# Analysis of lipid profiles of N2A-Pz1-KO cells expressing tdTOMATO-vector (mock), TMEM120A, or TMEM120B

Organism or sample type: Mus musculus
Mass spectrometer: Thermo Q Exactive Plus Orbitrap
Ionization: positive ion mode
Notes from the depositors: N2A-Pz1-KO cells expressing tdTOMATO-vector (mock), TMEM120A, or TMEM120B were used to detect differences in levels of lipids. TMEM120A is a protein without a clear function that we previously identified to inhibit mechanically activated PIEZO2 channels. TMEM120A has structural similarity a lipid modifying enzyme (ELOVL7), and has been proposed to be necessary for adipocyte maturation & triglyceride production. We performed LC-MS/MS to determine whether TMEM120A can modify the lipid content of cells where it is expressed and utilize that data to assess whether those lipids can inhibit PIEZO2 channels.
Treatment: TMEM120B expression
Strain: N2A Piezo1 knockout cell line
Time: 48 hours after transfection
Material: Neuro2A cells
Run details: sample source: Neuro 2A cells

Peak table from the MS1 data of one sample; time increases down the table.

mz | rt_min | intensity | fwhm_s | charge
697.5787 | 17.05 | 1.5e5 | 9 | -
982.8623 | 17.05 | 1.2e5 | 20 | -
933.7865 | 17.05 | 1.1e5 | 12 | -
884.8049 | 17.06 | 5.4e5 | 12 | 1
917.8344 | 17.06 | 2.2e5 | 15 | -
817.7624 | 17.06 | 1.4e5 | 12 | -
910.8203 | 17.08 | 4.6e5 | 23 | -
716.6334 | 17.08 | 2.3e5 | 15 | 1
640.6590 | 17.08 | 1.8e5 | 10 | 1
882.8315 | 17.09 | 1.0e5 | 11 | -
589.5544 | 17.09 | 7.8e4 | 12 | -
796.7738 | 17.10 | 3.4e5 | 10 | 1
922.8780 | 17.10 | 3.1e5 | 10 | 1
857.7552 | 17.11 | 4.8e5 | 11 | 1
678.6170 | 17.11 | 8.6e4 | 12 | -
1008.8779 | 17.11 | 7.3e4 | 13 | -
936.8937 | 17.12 | 3.4e5 | 10 | 1
916.8309 | 17.12 | 3.1e5 | 15 | -
865.7605 | 17.12 | 1.4e5 | 13 | 1
395.3664 | 17.12 | 1.2e5 | 12 | -
832.8579 | 17.13 | 1.3e5 | 10 | 1
983.8656 | 17.13 | 8.5e4 | 18 | -
950.8996 | 17.15 | 1.4e5 | 10 | 1
827.7447 | 17.15 | 7.2e4 | 12 | 1
962.9093 | 17.15 | 4.9e5 | 12 | 1
954.8466 | 17.15 | 2.0e5 | 16 | -
694.6488 | 17.16 | 3.6e5 | 10 | 1
822.7894 | 17.17 | 6.0e5 | 12 | 1
948.8935 | 17.17 | 5.6e5 | 11 | 1
367.3354 | 17.17 | 4.1e5 | 12 | 1
907.8460 | 17.19 | 4.4e5 | 14 | -
955.8502 | 17.20 | 1.4e5 | 14 | -
598.9384 | 17.20 | 7.8e4 | 99 | -
974.9092 | 17.21 | 3.4e5 | 11 | -
848.8051 | 17.21 | 3.2e5 | 14 | -
976.9160 | 17.21 | 9.0e4 | 12 | -
933.8660 | 17.22 | 3.2e5 | 11 | -
988.9248 | 17.22 | 3.0e5 | 11 | 1
633.5570 | 17.22 | 8.2e4 | 10 | -
975.9123 | 17.23 | 2.6e5 | 10 | -
449.3296 | 17.23 | 2.4e5 | 335 | -
849.8085 | 17.23 | 1.9e5 | 13 | -
375.1559 | 17.23 | 9.6e4 | 110 | -
697.5885 | 17.24 | 1.5e5 | 11 | 1
935.8020 | 17.25 | 2.4e5 | 13 | -
659.5726 | 17.26 | 2.5e5 | 9 | 1
959.8816 | 17.26 | 1.2e5 | 11 | -
682.6491 | 17.26 | 7.3e4 | 8 | 1
720.6645 | 17.27 | 1.6e5 | 10 | -
940.8517 | 17.28 | 3.5e5 | 18 | 1
936.8053 | 17.28 | 1.7e5 | 11 | -
381.3507 | 17.28 | 9.3e4 | 15 | -
1014.9402 | 17.28 | 7.9e4 | 12 | -
423.3976 | 17.28 | 1.9e5 | 9 | -
966.8674 | 17.28 | 1.4e5 | 17 | -
1000.9248 | 17.28 | 8.4e4 | 13 | -
886.8206 | 17.29 | 4.9e5 | 17 | -
911.8238 | 17.29 | 3.1e5 | 24 | -
721.6677 | 17.29 | 8.0e4 | 12 | -
866.8158 | 17.30 | 2.5e5 | 15 | -
958.8774 | 17.30 | 1.4e5 | 12 | -
840.8247 | 17.31 | 1.2e5 | 11 | -
523.4713 | 17.31 | 9.1e4 | 10 | -
424.4010 | 17.31 | 7.7e4 | 7 | -
936.8358 | 17.32 | 3.2e5 | 12 | -
887.8239 | 17.32 | 2.8e5 | 18 | -
565.5546 | 17.33 | 4.9e5 | 12 | 1
892.8313 | 17.33 | 4.4e5 | 15 | 1
874.8206 | 17.33 | 1.0e5 | 15 | -
967.8710 | 17.33 | 8.4e4 | 18 | -
867.8190 | 17.34 | 1.7e5 | 19 | 1
589.9467 | 17.34 | 7.4e4 | 9 | -
896.8898 | 17.34 | 1.8e5 | 12 | 1
551.5025 | 17.34 | 1.7e5 | 12 | 1
820.7820 | 17.35 | 3.9e5 | 11 | -
843.7665 | 17.35 | 3.1e5 | 11 | -
937.8392 | 17.35 | 2.0e5 | 11 | -
509.4920 | 17.36 | 3.0e5 | 14 | 1
434.3107 | 17.36 | 1.0e5 | 367 | -
875.8235 | 17.36 | 7.7e4 | 13 | -
409.3821 | 17.37 | 9.0e4 | 19 | 1
819.7785 | 17.38 | 6.7e5 | 11 | -
865.8397 | 17.38 | 6.2e5 | 11 | 1
577.5180 | 17.38 | 1.4e5 | 13 | -
918.8467 | 17.39 | 3.7e5 | 12 | 1
844.7696 | 17.39 | 6.8e4 | 12 | -
839.8166 | 17.40 | 5.5e5 | 13 | -
890.8496 | 17.40 | 4.8e5 | 15 | 1
821.7853 | 17.40 | 1.4e5 | 11 | -
592.5734 | 17.40 | 1.3e5 | 10 | 1
589.5544 | 17.40 | 1.9e5 | 10 | -
956.8620 | 17.42 | 3.3e5 | 16 | 1
591.5701 | 17.42 | 2.7e5 | 11 | -
912.8363 | 17.43 | 5.0e5 | 14 | 1
845.7937 | 17.43 | 2.5e5 | 11 | 1
590.5578 | 17.44 | 7.7e4 | 15 | -
647.5726 | 17.45 | 5.1e5 | 16 | 1
682.6373 | 17.45 | 3.5e5 | 16 | -
506.4199 | 17.45 | 2.3e5 | 423 | -
402.2268 | 17.45 | 9.0e4 | 218 | -
917.7915 | 17.45 | 7.4e4 | 13 | -
946.9141 | 17.46 | 5.7e5 | 12 | 1
932.8982 | 17.46 | 5.6e5 | 12 | 1
868.7790 | 17.46 | 5.6e5 | 13 | 1
537.8783 | 17.46 | 2.6e5 | 366 | -
939.8550 | 17.46 | 2.0e5 | 12 | -
945.8652 | 17.46 | 1.2e5 | 6 | -
533.8837 | 17.47 | 2.7e5 | 449 | -
501.4077 | 17.47 | 2.1e5 | 237 | -
397.3822 | 17.47 | 2.0e5 | 12 | 1
500.3705 | 17.47 | 1.7e5 | 426 | -
543.4547 | 17.47 | 8.0e4 | 13 | -
487.3918 | 17.47 | 1.2e5 | 19 | -
301.2883 | 17.47 | 1.1e5 | 9 | -
548.4665 | 17.47 | 1.1e5 | 33 | -
968.8612 | 17.47 | 7.4e4 | 9 | -
597.0143 | 17.47 | 6.9e4 | 270 | -
372.3599 | 17.48 | 4.8e5 | 12 | -
643.6206 | 17.48 | 3.9e5 | 11 | -
492.4041 | 17.48 | 3.5e5 | 315 | -
658.6503 | 17.48 | 2.2e5 | 10 | -
705.7144 | 17.48 | 1.6e5 | 18 | -
401.3765 | 17.48 | 1.5e5 | 11 | -
973.9331 | 17.48 | 8.5e4 | 15 | -
354.2843 | 17.48 | 7.2e4 | 22 | -
718.6821 | 17.48 | 6.9e4 | 12 | -
567.9138 | 17.48 | 6.8e4 | 9 | -
458.4197 | 17.49 | 1.9e5 | 311 | -
944.8620 | 17.49 | 1.5e5 | 15 | -
659.6535 | 17.49 | 1.5e5 | 7 | -
530.4414 | 17.49 | 1.2e5 | 198 | -
479.3919 | 17.49 | 1.0e5 | 368 | -
702.7014 | 17.49 | 8.8e4 | 16 | -
369.5795 | 17.49 | 7.1e4 | 7 | -
520.4354 | 17.50 | 3.0e5 | 242 | -
951.9124 | 17.50 | 1.6e5 | 11 | 1
429.4082 | 17.50 | 1.5e5 | 13 | 1
516.4262 | 17.50 | 1.0e5 | 25 | -
683.6411 | 17.50 | 9.3e4 | 7 | -
882.8377 | 17.51 | 6.1e5 | 11 | -
1026.9938 | 17.51 | 4.6e5 | 10 | 1
386.3769 | 17.51 | 2.7e5 | 13 | 1
885.7862 | 17.51 | 2.2e5 | 13 | -
1019.9495 | 17.51 | 2.1e5 | 10 | -
472.4354 | 17.51 | 2.0e5 | 195 | -
687.6763 | 17.51 | 1.0e5 | 12 | 1
673.6641 | 17.51 | 7.9e4 | 12 | -
824.8050 | 17.52 | 4.5e5 | 12 | 1
964.9248 | 17.52 | 2.4e5 | 8 | 1
444.2737 | 17.52 | 1.9e5 | 174 | -
493.4074 | 17.52 | 1.2e5 | 244 | -
369.1251 | 17.52 | 1.1e5 | 9 | 1
399.3461 | 17.52 | 8.0e4 | 26 | -
696.6056 | 17.52 | 7.4e4 | 14 | 1
959.9173 | 17.52 | 6.9e4 | 11 | -
515.4235 | 17.53 | 2.3e5 | 242 | -
972.9298 | 17.53 | 1.0e5 | 11 | -
1011.8971 | 17.53 | 7.8e4 | 15 | -
454.2943 | 17.53 | 7.5e4 | 17 | -
535.8825 | 17.53 | 7.2e4 | 32 | -
678.6862 | 17.53 | 5.5e5 | 11 | 1
371.3650 | 17.53 | 2.5e5 | 12 | 1
950.9091 | 17.53 | 2.0e5 | 11 | -
679.6253 | 17.53 | 1.9e5 | 17 | -
883.8404 | 17.53 | 1.7e5 | 10 | -
455.3868 | 17.53 | 1.1e5 | 87 | -
982.8776 | 17.53 | 8.3e4 | 14 | -
938.8517 | 17.54 | 2.7e5 | 23 | -
313.2881 | 17.54 | 2.6e5 | 12 | -
977.9282 | 17.54 | 2.3e5 | 10 | -
1029.0004 | 17.54 | 1.6e5 | 10 | -
651.6063 | 17.54 | 1.3e5 | 11 | 1
644.6237 | 17.54 | 9.8e4 | 10 | -
717.7232 | 17.54 | 8.0e4 | 15 | -
745.7546 | 17.54 | 7.1e4 | 9 | -
464.2918 | 17.54 | 7.0e4 | 75 | -
380.2789 | 17.55 | 2.4e5 | 344 | 1
430.2582 | 17.55 | 2.2e5 | 307 | 1
689.6921 | 17.55 | 2.1e5 | 15 | 1
893.7915 | 17.55 | 2.0e5 | 18 | -
862.8945 | 17.55 | 1.5e5 | 9 | -
529.4391 | 17.55 | 1.4e5 | 135 | -
1020.9530 | 17.55 | 1.4e5 | 10 | 1
886.7896 | 17.55 | 1.2e5 | 13 | 1
544.4566 | 17.55 | 9.1e4 | 19 | 1
992.9471 | 17.55 | 8.9e4 | 9 | -
990.9403 | 17.56 | 3.3e5 | 10 | -
697.6672 | 17.56 | 2.8e5 | 15 | -
1010.8937 | 17.56 | 1.0e5 | 16 | -
469.4025 | 17.56 | 8.3e4 | 12 | -
504.3523 | 17.56 | 7.2e4 | 40 | -
958.9140 | 17.57 | 8.3e4 | 15 | -
507.4234 | 17.57 | 8.1e4 | 182 | -
314.2915 | 17.57 | 7.8e4 | 6 | -
1036.9093 | 17.58 | 6.8e4 | 13 | -
696.6642 | 17.59 | 4.6e5 | 16 | -
675.5955 | 17.59 | 1.7e5 | 14 | -
1016.9561 | 17.59 | 1.4e5 | 11 | 1
913.8091 | 17.59 | 1.0e5 | 9 | -
976.9248 | 17.60 | 2.9e5 | 11 | -
991.9439 | 17.60 | 2.4e5 | 10 | -
935.8769 | 17.60 | 2.0e5 | 13 | -
521.4387 | 17.60 | 1.1e5 | 56 | -
502.4103 | 17.60 | 1.1e5 | 145 | -
978.9313 | 17.60 | 9.8e4 | 10 | -
369.5760 | 17.60 | 7.4e4 | 10 | -
482.4044 | 17.60 | 7.1e4 | 58 | -
911.8019 | 17.61 | 5.0e5 | 12 | 1
894.7947 | 17.61 | 1.3e5 | 16 | -
969.8866 | 17.61 | 1.3e5 | 16 | -
595.9405 | 17.61 | 9.3e4 | 415 | -
674.5915 | 17.62 | 6.1e5 | 17 | -
694.6483 | 17.62 | 3.8e5 | 15 | 1
938.8213 | 17.63 | 2.8e5 | 11 | 1
909.8565 | 17.63 | 2.6e5 | 12 | 1
855.7758 | 17.63 | 1.1e5 | 13 | 1
881.7915 | 17.63 | 8.2e4 | 9 | 1
876.8362 | 17.64 | 4.7e5 | 12 | 1
1002.9403 | 17.64 | 1.6e5 | 11 | 1
961.8966 | 17.64 | 1.4e5 | 11 | -
478.3885 | 17.65 | 3.0e5 | 431 | -
367.3360 | 17.66 | 1.1e5 | 13 | -
937.8176 | 17.67 | 3.8e5 | 11 | -
597.9358 | 17.67 | 2.9e5 | 397 | -
963.8329 | 17.67 | 1.2e5 | 11 | -
902.8516 | 17.69 | 1.0e5 | 18 | 1
919.8068 | 17.69 | 7.2e4 | 13 | 1
914.8519 | 17.70 | 4.0e5 | 15 | 1
383.3663 | 17.70 | 2.7e5 | 13 | 1
968.8834 | 17.71 | 1.8e5 | 17 | -
964.8375 | 17.71 | 7.5e4 | 11 | -
656.6331 | 17.72 | 8.3e4 | 15 | -
986.9078 | 17.72 | 7.7e4 | 15 | -
440.2788 | 17.73 | 8.7e4 | 182 | -
661.5885 | 17.74 | 1.0e5 | 12 | 1
579.5339 | 17.74 | 1.0e5 | 12 | -
964.8667 | 17.75 | 8.5e4 | 12 | 1
593.5863 | 17.76 | 1.9e5 | 10 | 1
984.8933 | 17.76 | 1.4e5 | 18 | -
537.5234 | 17.77 | 6.3e5 | 13 | 1
920.8629 | 17.77 | 2.3e5 | 16 | -
894.8470 | 17.77 | 1.7e5 | 17 | 1
509.4921 | 17.77 | 1.6e5 | 11 | 1
868.8568 | 17.77 | 1.4e5 | 10 | -
682.6497 | 17.78 | 2.0e5 | 10 | 1
551.5026 | 17.78 | 1.1e5 | 10 | 1
867.8487 | 17.79 | 5.0e5 | 14 | -
921.8660 | 17.79 | 1.5e5 | 16 | -
893.8709 | 17.80 | 5.4e5 | 13 | -
847.8099 | 17.81 | 5.0e5 | 12 | 1
577.5182 | 17.82 | 8.7e4 | 11 | 1
605.5493 | 17.82 | 8.4e4 | 11 | 1
591.5702 | 17.83 | 6.5e5 | 13 | 1
985.8973 | 17.83 | 9.9e4 | 16 | -
619.6015 | 17.83 | 7.2e4 | 13 | 1
563.5390 | 17.84 | 3.8e5 | 14 | -
366.2634 | 17.84 | 2.3e5 | 438 | -
975.9493 | 17.85 | 1.9e5 | 14 | -
946.8780 | 17.85 | 1.7e5 | 14 | 1
940.8675 | 17.86 | 2.1e5 | 15 | -
873.8251 | 17.88 | 1.9e5 | 11 | 1
564.5423 | 17.88 | 1.5e5 | 15 | -
974.9458 | 17.89 | 2.6e5 | 14 | -
976.9523 | 17.89 | 7.4e4 | 12 | -
960.9300 | 17.90 | 3.2e5 | 13 | 1
941.8710 | 17.90 | 1.3e5 | 17 | -
918.8823 | 17.91 | 4.1e5 | 15 | 1
966.8831 | 17.92 | 9.8e4 | 14 | 1
972.8938 | 17.92 | 6.8e4 | 16 | -
921.8231 | 17.97 | 1.8e5 | 13 | -
852.8368 | 17.98 | 3.3e5 | 14 | -
922.8267 | 17.99 | 1.0e5 | 17 | -
992.9569 | 17.99 | 7.6e4 | 10 | 1
913.8181 | 18.00 | 1.9e5 | 11 | 1
702.6229 | 18.00 | 1.3e5 | 13 | -
670.6489 | 18.01 | 5.7e5 | 11 | 1
910.8693 | 18.01 | 3.4e5 | 11 | 1
853.8401 | 18.01 | 1.9e5 | 16 | 1
698.6807 | 18.01 | 9.8e4 | 12 | 1
936.8851 | 18.02 | 6.2e5 | 12 | -
978.9409 | 18.02 | 7.9e4 | 10 | -
701.6195 | 18.03 | 2.7e5 | 11 | -
883.8077 | 18.03 | 9.4e4 | 13 | -
330.3361 | 18.03 | 7.4e4 | 273 | -
677.6106 | 18.04 | 8.7e4 | 11 | -
878.8523 | 18.04 | 5.5e5 | 13 | 1
962.9012 | 18.04 | 4.8e5 | 13 | -
1004.9565 | 18.04 | 1.2e5 | 13 | 1
1018.9722 | 18.04 | 1.1e5 | 12 | 1
724.6958 | 18.04 | 7.5e4 | 12 | 1
937.8890 | 18.05 | 1.6e5 | 11 | -
1030.9721 | 18.06 | 8.0e4 | 12 | 1
939.8336 | 18.07 | 3.4e5 | 13 | 1
965.8492 | 18.09 | 3.0e5 | 12 | 1
989.9279 | 18.09 | 1.1e5 | 11 | -
963.9085 | 18.10 | 1.3e5 | 14 | -
986.9095 | 18.11 | 6.1e5 | 13 | 1
904.8679 | 18.12 | 3.0e5 | 13 | 1
991.8650 | 18.12 | 1.0e5 | 12 | 1
996.9149 | 18.16 | 8.8e4 | 23 | -
886.8363 | 18.16 | 6.9e4 | 10 | 1
942.8835 | 18.17 | 1.8e5 | 18 | 1
923.8818 | 18.22 | 7.5e4 | 19 | 1
912.8520 | 18.23 | 1.1e5 | 11 | 1
936.9302 | 18.24 | 4.1e5 | 11 | 1
1012.9250 | 18.24 | 7.3e4 | 19 | -
950.9459 | 18.25 | 3.3e5 | 11 | 1
537.5235 | 18.25 | 2.9e5 | 12 | 1
922.8784 | 18.25 | 1.2e5 | 18 | -
593.5860 | 18.26 | 4.2e5 | 12 | 1
849.8260 | 18.26 | 3.3e5 | 11 | 1
896.8885 | 18.26 | 9.2e4 | 10 | 1
873.8140 | 18.28 | 1.9e5 | 11 | -
948.8939 | 18.28 | 1.6e5 | 16 | 1
922.9071 | 18.28 | 1.0e5 | 12 | -
565.5547 | 18.30 | 4.1e5 | 14 | 1
875.8414 | 18.30 | 2.6e5 | 12 | 1
977.9649 | 18.30 | 2.2e5 | 13 | 1
962.9458 | 18.30 | 4.2e5 | 13 | 1
591.5703 | 18.30 | 1.9e5 | 15 | 1
563.5391 | 18.30 | 1.7e5 | 13 | 1
921.9021 | 18.33 | 3.4e5 | 13 | -
976.9616 | 18.33 | 3.3e5 | 13 | -
620.6048 | 18.33 | 7.3e4 | 13 | -
974.9097 | 18.34 | 1.1e5 | 15 | 1
988.9616 | 18.36 | 1.9e5 | 11 | 1
946.9139 | 18.36 | 2.5e5 | 15 | 1
619.6015 | 18.36 | 1.5e5 | 14 | -
923.8387 | 18.38 | 5.9e5 | 14 | 1
1002.9772 | 18.38 | 1.3e5 | 14 | 1
901.8565 | 18.38 | 9.6e4 | 12 | 1
555.8891 | 18.43 | 8.2e4 | 271 | -
944.8992 | 18.45 | 5.0e5 | 16 | 1
949.8546 | 18.45 | 1.1e5 | 16 | 1
880.8684 | 18.49 | 1.8e5 | 17 | -
942.8529 | 18.49 | 1.3e5 | 11 | 1
881.8717 | 18.52 | 1.1e5 | 17 | -
969.8719 | 18.53 | 8.3e4 | 13 | -
906.8838 | 18.55 | 3.1e5 | 14 | 1
941.8494 | 18.55 | 1.8e5 | 12 | -
1047.0038 | 18.55 | 6.8e4 | 13 | 1
967.8650 | 18.55 | 3.4e5 | 13 | 1
725.6991 | 18.56 | 1.3e5 | 11 | -
729.6511 | 18.56 | 8.8e4 | 12 | -
1016.9532 | 18.57 | 1.2e5 | 16 | -
703.6354 | 18.57 | 1.0e5 | 11 | 1
1032.9880 | 18.57 | 8.8e4 | 13 | -
932.8995 | 18.59 | 1.8e5 | 13 | 1
724.6957 | 18.60 | 2.3e5 | 11 | -
993.8807 | 18.61 | 2.4e5 | 13 | 1
1017.9600 | 18.61 | 7.4e4 | 13 | -
698.6801 | 18.61 | 7.0e4 | 10 | 1
1014.9411 | 18.64 | 3.2e5 | 16 | 1
950.9098 | 18.75 | 7.6e4 | 15 | 1
964.9616 | 18.77 | 1.9e5 | 12 | 1
899.8390 | 18.79 | 6.1e5 | 11 | 1
978.9776 | 18.79 | 1.4e5 | 12 | 1
593.5861 | 18.79 | 1.2e5 | 14 | -
977.9289 | 18.79 | 7.8e4 | 14 | -
565.5549 | 18.80 | 1.8e5 | 13 | -
537.5237 | 18.80 | 1.4e5 | 11 | -
878.8610 | 18.80 | 1.1e5 | 10 | -
877.8574 | 18.82 | 1.4e5 | 11 | -
621.6173 | 18.82 | 1.0e5 | 12 | 1
566.5582 | 18.82 | 7.9e4 | 13 | -
990.9772 | 18.83 | 2.5e5 | 12 | 1
903.8728 | 18.83 | 1.3e5 | 12 | 1
950.9376 | 18.83 | 7.0e4 | 13 | -
1005.9964 | 18.84 | 1.3e5 | 12 | 1
976.9254 | 18.84 | 1.2e5 | 13 | -
1002.9411 | 18.84 | 8.4e4 | 13 | -
591.5704 | 18.84 | 8.2e4 | 13 | -
1004.9931 | 18.87 | 1.6e5 | 13 | -
948.9243 | 18.87 | 4.7e5 | 14 | 1
1016.9928 | 18.88 | 9.7e4 | 13 | -
975.9497 | 18.88 | 9.3e4 | 14 | -
563.5391 | 18.88 | 7.8e4 | 12 | 1
951.8700 | 18.91 | 3.7e5 | 15 | 1
974.9454 | 18.91 | 1.4e5 | 15 | -
1031.0088 | 18.91 | 7.3e4 | 14 | 1
307.0990 | 18.92 | 9.6e4 | 311 | -
1017.9962 | 18.92 | 7.4e4 | 13 | 1
972.9307 | 18.96 | 2.4e5 | 15 | 1
964.9258 | 19.07 | 6.3e5 | 12 | 1
969.8810 | 19.07 | 1.2e5 | 12 | 1
908.8997 | 19.10 | 9.4e4 | 16 | 1
934.9153 | 19.11 | 1.6e5 | 15 | 1
383.3990 | 19.11 | 7.3e4 | 252 | -
995.8966 | 19.12 | 2.3e5 | 12 | 1
1019.9741 | 19.13 | 7.2e4 | 12 | -
1016.9570 | 19.16 | 6.1e5 | 15 | 1
960.9308 | 19.16 | 8.4e4 | 15 | 1
1021.9123 | 19.18 | 1.2e5 | 15 | 1
752.7271 | 19.21 | 5.1e5 | 11 | 1
757.6824 | 19.21 | 2.2e5 | 11 | 1
1042.9727 | 19.22 | 1.3e5 | 16 | 1
370.3544 | 19.24 | 3.5e5 | 13 | -
357.1466 | 19.37 | 7.1e4 | 248 | -
927.8705 | 19.38 | 3.4e5 | 12 | 1
565.5551 | 19.39 | 7.9e4 | 11 | -
